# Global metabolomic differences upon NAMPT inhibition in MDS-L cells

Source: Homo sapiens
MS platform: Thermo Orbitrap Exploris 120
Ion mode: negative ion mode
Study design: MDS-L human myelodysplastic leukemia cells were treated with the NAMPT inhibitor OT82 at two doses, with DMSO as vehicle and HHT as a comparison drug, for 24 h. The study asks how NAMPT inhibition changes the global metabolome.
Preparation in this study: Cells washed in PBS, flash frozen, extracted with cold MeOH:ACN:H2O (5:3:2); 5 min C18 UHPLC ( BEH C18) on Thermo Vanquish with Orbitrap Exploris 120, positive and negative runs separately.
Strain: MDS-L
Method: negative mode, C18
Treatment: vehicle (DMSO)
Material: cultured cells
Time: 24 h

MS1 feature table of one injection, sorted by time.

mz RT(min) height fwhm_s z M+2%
448.004 0.54 3.8e4 1 - -
306.067 0.55 2.0e5 5 - -
403.008 0.55 1.8e5 1 - -
287.982 0.55 1.3e5 1 - -
232.939 0.55 1.2e5 1 - -
216.854 0.55 9.4e4 2 - -
124.040 0.55 9.3e4 12 - -
333.029 0.55 8.8e4 2 - -
196.023 0.55 4.8e4 1 - -
184.955 0.55 3.5e4 1 - -
274.965 0.55 3.2e4 2 - -
203.056 0.55 3.2e4 2 - -
369.590 0.55 3.0e4 2 - -
452.083 0.55 3.0e4 2 - -
649.091 0.55 2.7e4 2 - -
268.916 0.55 2.1e5 1 - -
121.030 0.55 1.3e5 4 - -
419.988 0.55 1.1e5 1 - -
475.097 0.55 8.3e4 2 - -
558.064 0.55 7.3e4 2 - -
302.534 0.56 3.0e5 4 - -
210.028 0.56 3.1e4 2 - -
98.974 0.56 3.7e5 1 - -
178.973 0.56 3.1e5 2 - -
168.991 0.56 2.8e5 1 - -
194.900 0.56 2.5e5 1 - -
254.959 0.56 2.1e5 1 - -
401.051 0.56 2.1e5 3 1 -
164.957 0.56 2.0e5 1 - -
68.014 0.56 1.6e5 6 - -
240.943 0.56 1.2e5 1 - -
434.864 0.56 1.1e5 2 - -
115.040 0.56 1.1e5 7 - -
290.966 0.56 9.9e4 3 - -
500.986 0.56 9.9e4 1 - -
517.965 0.56 9.1e4 1 - -
536.069 0.56 7.1e4 3 - -
213.908 0.56 7.0e4 2 - -
109.041 0.56 6.5e4 7 - -
274.904 0.56 6.0e4 1 - -
127.040 0.56 5.3e4 5 - -
146.963 0.56 3.6e4 2 - -
418.030 0.56 2.4e5 2 - -
318.512 0.56 2.2e5 3 - -
486.919 0.56 1.6e5 5 - -
630.818 0.56 1.0e5 3 - -
180.900 0.56 9.2e4 3 - -
225.538 0.56 4.7e4 2 - -
118.016 0.56 4.5e4 11 - -
306.071 0.57 1.5e5 4 - -
198.893 0.57 1.4e5 2 - -
86.025 0.57 1.3e5 7 - -
336.888 0.57 9.9e4 1 - -
113.024 0.57 9.3e4 6 - -
281.448 0.57 6.4e4 4 - -
135.895 0.57 3.4e5 4 - -
418.039 0.57 2.4e5 3 - -
178.884 0.57 2.4e5 3 - -
132.900 0.57 2.0e5 3 - -
230.991 0.57 2.0e5 4 - -
173.009 0.57 1.4e5 1 - -
93.021 0.57 1.3e5 14 - -
240.051 0.57 1.3e5 4 - -
137.892 0.57 1.2e5 4 - -
551.043 0.57 1.0e5 1 - -
567.053 0.57 7.3e4 2 - -
177.040 0.57 7.1e4 3 - -
150.890 0.57 6.7e4 1 - -
820.756 0.57 6.0e4 1 - -
312.860 0.57 6.0e4 2 - -
230.530 0.58 3.0e5 4 - -
325.520 0.58 3.0e5 3 - -
226.030 0.58 2.7e5 4 - -
269.436 0.58 2.0e5 2 2 -
368.999 0.58 1.3e5 3 - -
532.841 0.58 1.3e5 4 - -
195.950 0.58 1.3e5 1 - -
638.031 0.58 9.5e4 2 - -
166.975 0.58 7.0e4 2 - -
282.020 0.58 6.8e4 1 - -
744.760 0.58 6.1e4 2 - -
205.035 0.58 6.0e4 2 - -
187.025 0.58 5.0e4 2 - -
388.944 0.58 3.3e5 3 - -
356.999 0.58 2.5e5 4 - -
607.078 0.58 2.3e5 5 - -
282.963 0.58 2.2e5 3 - -
512.823 0.58 2.1e5 4 - -
500.972 0.58 1.7e5 4 - -
341.004 0.58 9.1e4 3 - -
266.958 0.58 7.3e4 2 - -
350.869 0.58 6.7e4 1 - -
198.899 0.58 6.2e4 3 - -
709.122 0.59 3.3e5 5 1 -
308.978 0.59 2.4e5 4 - -
88.040 0.59 1.9e5 4 - -
579.954 0.59 1.4e5 2 - -
286.843 0.59 1.2e5 4 - -
99.926 0.59 1.1e5 2 - -
290.036 0.59 1.1e5 2 - -
